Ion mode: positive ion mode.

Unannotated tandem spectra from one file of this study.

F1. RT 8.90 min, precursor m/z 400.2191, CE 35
idx,m/z,INTENSITY
1,183.1126,6
2,201.1232,8
3,229.1181,34
4,286.1633,100
5,287.1662,3
6,381.3148,5
7,383.3308,5

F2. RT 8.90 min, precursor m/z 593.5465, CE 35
idx,m/z,INTENSITY
1,333.1843,57
2,342.1893,100
3,347.1816,36
4,356.1870,80
5,554.2730,34
6,554.6061,29
7,580.2736,41
8,584.5402,81
9,584.7914,96
10,585.0417,56

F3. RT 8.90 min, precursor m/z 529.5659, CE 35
idx,m/z,INTENSITY
1,231.0603,28
2,346.0874,74
3,452.8807,84
4,453.2148,58
5,483.2559,31
6,491.2231,61
7,491.5572,47
8,500.2408,100
9,500.7420,50
10,517.8882,31

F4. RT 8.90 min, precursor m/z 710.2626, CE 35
idx,m/z,INTENSITY
1,359.1191,23
2,470.1508,14
3,471.1339,22
4,488.1614,100
5,527.1724,14
6,528.1554,18
7,545.1830,63
8,675.2251,15
9,692.2515,36
10,693.2380,18

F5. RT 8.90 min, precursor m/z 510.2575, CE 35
idx,m/z,INTENSITY
1,242.1862,24
2,277.0852,32
3,295.0957,30
4,329.2181,100
5,330.2214,15
6,481.1594,70
7,482.1627,14
8,501.2520,44
9,501.7534,18
10,502.1166,17

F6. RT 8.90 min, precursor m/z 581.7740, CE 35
idx,m/z,INTENSITY
1,481.7161,100
2,482.2165,44
3,482.7165,11
4,525.2318,4
5,572.7683,5

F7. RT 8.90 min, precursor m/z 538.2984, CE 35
idx,m/z,INTENSITY
1,353.2229,27
2,445.7211,100
3,446.2225,46
4,462.2817,20
5,481.2760,43
6,526.6207,24
7,526.9534,18
8,532.2943,39
9,532.6263,19
10,532.9590,16

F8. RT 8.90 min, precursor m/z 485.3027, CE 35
idx,m/z,INTENSITY
1,342.2023,4
2,391.2444,6
3,399.7579,5
4,415.2549,11
5,454.7761,17
6,455.2773,7
7,467.2920,4
8,476.2972,100
9,476.7985,44
10,477.2996,10

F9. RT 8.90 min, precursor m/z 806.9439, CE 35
idx,m/z,INTENSITY
1,462.2803,7
2,463.2623,7
3,481.2748,23
4,482.2779,5
5,498.3022,4
6,789.4265,6
7,797.9374,39
8,798.4315,100
9,798.9313,44
10,799.4321,4

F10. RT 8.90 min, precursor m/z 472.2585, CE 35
idx,m/z,INTENSITY
1,203.1026,74
2,351.1943,19
3,353.1817,33
4,405.7212,41
5,406.2223,20
6,444.2813,21
7,454.2479,92
8,454.7487,47
9,463.2527,100
10,463.7544,25

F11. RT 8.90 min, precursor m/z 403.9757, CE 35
idx,m/z,INTENSITY
1,272.1710,27
2,359.2032,57
3,363.8728,25
4,364.2073,15
5,369.8764,17
6,370.2106,12
7,394.9700,68
8,395.2189,100
9,395.4687,58
10,395.7190,25

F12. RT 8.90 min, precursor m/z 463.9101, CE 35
idx,m/z,INTENSITY
1,256.0919,17
2,358.7055,41
3,359.2068,15
4,394.2239,43
5,394.7254,19
6,443.7585,100
7,444.2598,41
8,451.9026,19
9,452.2351,16
10,457.9062,17

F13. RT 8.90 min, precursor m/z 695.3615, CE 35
idx,m/z,INTENSITY
1,405.1426,37
2,486.2006,58
3,504.2113,75
4,531.2875,100
5,558.8121,70
6,585.2697,40
7,603.2800,41
8,659.3828,56
9,686.3550,45
10,686.8531,35

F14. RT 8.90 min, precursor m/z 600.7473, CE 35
idx,m/z,INTENSITY
1,511.2342,25
2,528.2282,21
3,534.2281,22
4,543.2335,100
5,543.7348,45
6,568.7477,55
7,569.2491,28
8,585.7414,47
9,591.7414,51
10,592.2422,23

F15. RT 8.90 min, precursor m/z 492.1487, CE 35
idx,m/z,INTENSITY
1,240.1341,30
2,268.1290,24
3,301.0741,31
4,337.1505,16
5,359.0888,93
6,383.1559,32
7,454.1405,15
8,455.1338,37
9,474.4665,20
10,483.1433,100

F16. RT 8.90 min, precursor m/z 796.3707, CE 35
idx,m/z,INTENSITY
1,501.2296,100
2,502.2339,15
3,629.3245,85
4,630.3288,20
5,658.2776,28
6,729.8329,15
7,759.3262,22
8,778.3591,59
9,778.8608,38
10,787.3646,37

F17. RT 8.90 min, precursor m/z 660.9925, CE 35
idx,m/z,INTENSITY
1,618.5065,18
2,637.7165,22
3,637.9162,31
4,638.1161,34
5,638.3167,19
6,651.9235,73
7,652.1231,100
8,652.3238,98
9,652.5257,58
10,652.7246,26

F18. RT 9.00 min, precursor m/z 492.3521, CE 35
idx,m/z,INTENSITY
1,365.2883,2
2,376.2205,2
3,454.1404,1
4,474.3421,1
5,474.4661,1
6,475.3254,2
7,482.6516,1
8,483.1472,1
9,483.8049,1
10,492.3519,100

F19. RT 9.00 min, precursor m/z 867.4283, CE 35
idx,m/z,INTENSITY
1,826.4091,55
2,826.7422,68
3,830.9031,100
4,831.4052,81
5,832.4120,74
6,832.7467,78
7,833.0798,50
8,855.4197,69
9,855.7529,100
10,856.0860,62

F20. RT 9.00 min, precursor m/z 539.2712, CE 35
idx,m/z,INTENSITY
1,397.1901,11
2,430.7346,13
3,439.7400,14
4,483.2562,11
5,521.5114,10
6,521.7622,10
7,523.2712,96
8,523.5215,100
9,523.7719,58
10,524.0224,21

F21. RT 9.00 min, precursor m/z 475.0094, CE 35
idx,m/z,INTENSITY
1,322.6605,16
2,336.6580,28
3,372.1768,29
4,446.2522,100
5,446.5028,96
6,446.7534,45
7,457.2697,40
8,457.7710,17
9,466.2514,18
10,466.4998,18

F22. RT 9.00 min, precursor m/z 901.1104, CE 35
idx,m/z,INTENSITY
1,824.4127,33
2,824.7469,45
3,825.0813,28
4,830.9041,79
5,831.3955,100
6,831.9077,33
7,866.0961,44
8,866.4285,66
9,866.7637,50
10,867.0976,28

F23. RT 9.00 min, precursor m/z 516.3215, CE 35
idx,m/z,INTENSITY
1,421.7713,4
2,422.2643,5
3,430.7762,8
4,431.2774,4
5,485.7943,12
6,486.2961,6
7,507.3156,100
8,507.8169,45
9,508.3182,9

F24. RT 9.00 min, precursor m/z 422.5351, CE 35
idx,m/z,INTENSITY
1,185.0919,57
2,203.1024,74
3,302.1354,13
4,332.1601,53
5,358.6769,17
6,391.2840,25
7,394.1952,13
8,400.2025,100
9,400.7040,44
10,410.8620,18

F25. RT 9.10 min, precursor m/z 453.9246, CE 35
idx,m/z,INTENSITY
1,173.1282,100
2,174.1317,8
3,201.1232,46
4,424.9137,4
5,438.9178,4
6,442.2458,16

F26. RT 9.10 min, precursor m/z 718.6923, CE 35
idx,m/z,INTENSITY
1,267.1089,8
2,673.0050,9
3,691.6868,9
4,692.0197,7
5,695.0123,8
6,695.3450,14
7,697.3586,98
8,697.6928,100
9,698.0270,52
10,698.3610,17

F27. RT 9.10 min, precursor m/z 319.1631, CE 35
idx,m/z,INTENSITY
1,118.0863,7
2,181.0608,7
3,217.0819,58
4,245.0768,100
5,246.0804,9
6,246.1812,10
7,276.1707,12
8,280.1473,12
9,301.1526,9
10,310.1579,13

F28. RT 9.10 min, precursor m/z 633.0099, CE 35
idx,m/z,INTENSITY
1,526.6367,20
2,526.9709,16
3,577.8404,16
4,594.6669,100
5,595.0009,91
6,595.3351,47
7,613.3600,32
8,613.8604,22
9,621.3321,26
10,621.6638,26

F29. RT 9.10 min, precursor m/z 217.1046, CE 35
idx,m/z,INTENSITY
1,102.0549,9
2,126.0914,19
3,144.0808,17
4,171.0917,13
5,176.9718,41
6,181.0607,100
7,198.1124,53
8,199.0712,65
9,200.1281,38
10,208.0139,9

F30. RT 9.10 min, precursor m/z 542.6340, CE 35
idx,m/z,INTENSITY
1,371.2046,45
2,435.2339,85
3,435.7355,44
4,491.7763,100
5,492.2781,52
6,498.9349,81
7,499.2672,95
8,499.5998,50
9,530.3038,56
10,531.2812,45

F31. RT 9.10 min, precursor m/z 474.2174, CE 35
idx,m/z,INTENSITY
1,183.1123,56
2,201.1236,73
3,229.1180,100
4,335.1167,28
5,339.1720,27
6,350.1572,57
7,353.1263,34
8,398.8579,27
9,439.5330,42
10,464.4215,28

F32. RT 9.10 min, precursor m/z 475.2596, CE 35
idx,m/z,INTENSITY
1,336.6574,22
2,372.1765,29
3,446.2518,100
4,446.5025,83
5,446.7530,39
6,447.0037,15
7,457.2695,44
8,457.7706,20
9,466.2509,22
10,466.4986,20

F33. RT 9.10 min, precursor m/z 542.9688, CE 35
idx,m/z,INTENSITY
1,371.2052,46
2,435.2344,87
3,435.7354,37
4,491.7763,100
5,492.2777,52
6,498.9352,78
7,499.2674,89
8,499.5999,46
9,530.3043,53
10,531.2820,45

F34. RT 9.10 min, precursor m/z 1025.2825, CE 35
idx,m/z,INTENSITY
1,852.8950,52
2,853.0611,58
3,853.2277,61
4,879.9048,85
5,880.0697,100
6,880.2365,96
7,880.4028,90
8,928.5851,86
9,928.7528,89
10,928.9194,81

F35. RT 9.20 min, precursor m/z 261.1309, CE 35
idx,m/z,INTENSITY
1,135.0022,4
2,176.0815,100
3,217.1044,7
4,237.9081,38
5,242.1041,4
6,243.1008,24
7,255.9188,37

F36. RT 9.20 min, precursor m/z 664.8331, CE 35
idx,m/z,INTENSITY
1,223.1552,23
2,251.1501,100
3,304.1766,100
4,322.1872,44
5,416.2613,21
6,504.2430,18
7,545.3035,24
8,591.7982,17
9,655.8274,41
10,656.3269,26

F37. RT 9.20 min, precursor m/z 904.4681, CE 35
idx,m/z,INTENSITY
1,655.3041,62
2,757.9085,47
3,758.4085,43
4,766.9139,78
5,767.4149,64
6,821.9375,48
7,822.4356,69
8,830.9425,98
9,831.4432,100
10,831.9440,43

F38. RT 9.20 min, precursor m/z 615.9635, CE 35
idx,m/z,INTENSITY
1,560.9420,32
2,561.2752,33
3,566.9455,83
4,567.2794,69
5,567.6135,32
6,572.9488,29
7,573.2831,26
8,603.9561,70
9,604.2876,100
10,604.6204,61

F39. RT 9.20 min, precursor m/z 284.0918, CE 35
idx,m/z,INTENSITY
1,91.0544,9
2,130.0500,4
3,133.0860,5
4,147.0764,16
5,177.1121,4
6,225.0708,100
7,259.0754,5
8,262.0826,4
9,276.0800,6
10,277.0860,4

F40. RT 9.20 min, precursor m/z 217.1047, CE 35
idx,m/z,INTENSITY
1,80.9477,13
2,133.1010,11
3,147.1168,16
4,155.0702,23
5,161.1324,14
6,176.9717,80
7,189.0908,16
8,194.9824,100
9,198.1123,14
10,208.0143,17

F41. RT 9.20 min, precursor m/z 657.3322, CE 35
idx,m/z,INTENSITY
1,629.3176,54
2,629.6517,51
3,629.9857,24
4,633.3174,25
5,633.6513,28
6,639.3211,100
7,639.6550,92
8,639.9891,45
9,645.3240,24
10,645.6580,20

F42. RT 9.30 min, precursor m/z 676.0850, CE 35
idx,m/z,INTENSITY
1,464.7212,36
2,465.2230,16
3,507.2664,100
4,507.7678,57
5,508.2691,16
6,512.2585,22
7,512.7565,18
8,521.2639,86
9,521.7652,50
10,522.2665,16

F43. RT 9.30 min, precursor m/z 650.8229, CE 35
idx,m/z,INTENSITY
1,405.1923,23
2,414.1978,41
3,456.7425,100
4,457.2440,45
5,461.7346,19
6,462.2314,16
7,470.7400,95
8,471.2415,47
9,554.2722,22
10,554.6062,17

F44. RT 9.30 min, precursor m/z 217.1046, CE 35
idx,m/z,INTENSITY
1,80.9476,17
2,91.0540,10
3,126.0912,37
4,130.0497,18
5,155.0700,11
6,176.9718,53
7,198.1123,100
8,199.1157,14
9,200.1279,40
10,201.0233,9

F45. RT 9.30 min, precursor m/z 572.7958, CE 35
idx,m/z,INTENSITY
1,204.1342,64
2,229.1182,40
3,317.2182,66
4,446.2606,70
5,449.7347,57
6,458.7400,100
7,459.2412,43
8,553.2605,50
9,557.2924,49
10,563.7901,50

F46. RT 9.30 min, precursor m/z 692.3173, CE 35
idx,m/z,INTENSITY
1,565.2431,48
2,574.2482,63
3,614.7772,88
4,615.2746,99
5,615.7734,40
6,623.7823,100
7,624.2825,74
8,632.7876,42
9,674.3064,43
10,674.8062,35

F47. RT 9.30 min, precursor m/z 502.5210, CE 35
idx,m/z,INTENSITY
1,155.0813,16
2,173.0922,76
3,201.0870,100
4,452.5008,29
5,452.7521,42
6,480.5100,29
7,493.5149,74
8,493.7656,82
9,494.0149,55
10,494.2633,28

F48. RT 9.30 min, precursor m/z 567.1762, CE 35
idx,m/z,INTENSITY
1,259.0746,55
2,277.0852,17
3,344.1274,100
4,377.1167,30
5,395.1273,21
6,435.1202,18
7,462.1689,27
8,479.1962,91
9,523.1861,81
10,549.1656,14

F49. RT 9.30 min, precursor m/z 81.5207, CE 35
idx,m/z,INTENSITY
1,56.9648,19
2,70.0126,24
3,79.0179,100

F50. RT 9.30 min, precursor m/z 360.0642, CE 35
idx,m/z,INTENSITY
1,254.1611,35
2,275.0476,83
3,276.0512,9
4,293.0582,95
5,294.0611,10
6,316.0742,62
7,317.0351,6
8,319.0376,14
9,337.0480,100
10,338.0512,8

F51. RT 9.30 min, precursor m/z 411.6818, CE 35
idx,m/z,INTENSITY
1,185.0557,56
2,231.0611,57
3,352.8371,36
4,389.8481,56
5,392.4194,38
6,395.8509,100
7,396.1858,73
8,402.6761,36
9,402.9230,63
10,403.1730,58

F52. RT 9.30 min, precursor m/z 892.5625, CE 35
idx,m/z,INTENSITY
1,768.8546,47
2,769.0214,48
3,795.6964,77
4,795.8638,100
5,796.0308,77
6,796.1962,61
7,844.3801,48
8,849.3974,52
9,881.6082,47
10,881.8084,51

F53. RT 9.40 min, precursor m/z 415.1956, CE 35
idx,m/z,INTENSITY
1,132.1012,11
2,201.1227,3
3,219.1333,31
4,302.1440,4
5,397.1845,35
6,397.2934,6
7,397.6860,15
8,406.1898,100
9,406.6913,40
10,407.1924,7

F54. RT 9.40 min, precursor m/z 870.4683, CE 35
idx,m/z,INTENSITY
1,644.3462,43
2,711.4018,32
3,757.4306,53
4,804.9219,39
5,805.4186,45
6,813.9295,44
7,852.9500,46
8,853.4447,100
9,853.9437,61
10,861.9547,33

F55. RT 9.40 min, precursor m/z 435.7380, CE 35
idx,m/z,INTENSITY
1,389.2084,35
2,404.2158,100
3,419.9799,43
4,420.2287,63
5,420.4784,44
6,422.9684,61
7,423.2187,60
8,424.4858,35
9,427.2257,78
10,427.4757,47

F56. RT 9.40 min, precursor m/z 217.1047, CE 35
idx,m/z,INTENSITY
1,80.9473,18
2,126.0909,19
3,155.0700,20
4,173.0801,13
5,176.9717,100
6,198.1124,58
7,199.0962,12
8,199.9875,14
9,200.1280,21
10,208.0140,19

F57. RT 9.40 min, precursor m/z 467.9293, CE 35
idx,m/z,INTENSITY
1,249.1586,100
2,277.1536,65
3,314.6677,67
4,315.1693,17
5,373.7309,81
6,374.2324,33
7,387.7282,62
8,388.2298,26
9,405.2125,28
10,432.9146,17

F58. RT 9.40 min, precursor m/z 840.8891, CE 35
idx,m/z,INTENSITY
1,765.0302,41
2,765.1967,45
3,765.3633,43
4,765.5302,29
5,791.8721,35
6,792.0390,80
7,792.2058,100
8,792.3726,91
9,792.5391,65
10,792.7060,42

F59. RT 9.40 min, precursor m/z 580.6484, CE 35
idx,m/z,INTENSITY
1,371.6847,42
2,428.2269,44
3,492.2559,100
4,492.7574,53
5,536.9502,69
6,537.2803,81
7,537.6156,45
8,548.7983,64
9,569.2986,66
10,569.6322,49

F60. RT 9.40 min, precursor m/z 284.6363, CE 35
idx,m/z,INTENSITY
1,153.1023,6
2,154.0863,8
3,171.1128,4
4,199.0916,7
5,212.1091,10
6,221.1137,100
7,239.1490,19
8,254.1100,32
9,263.1153,13
10,276.1325,29
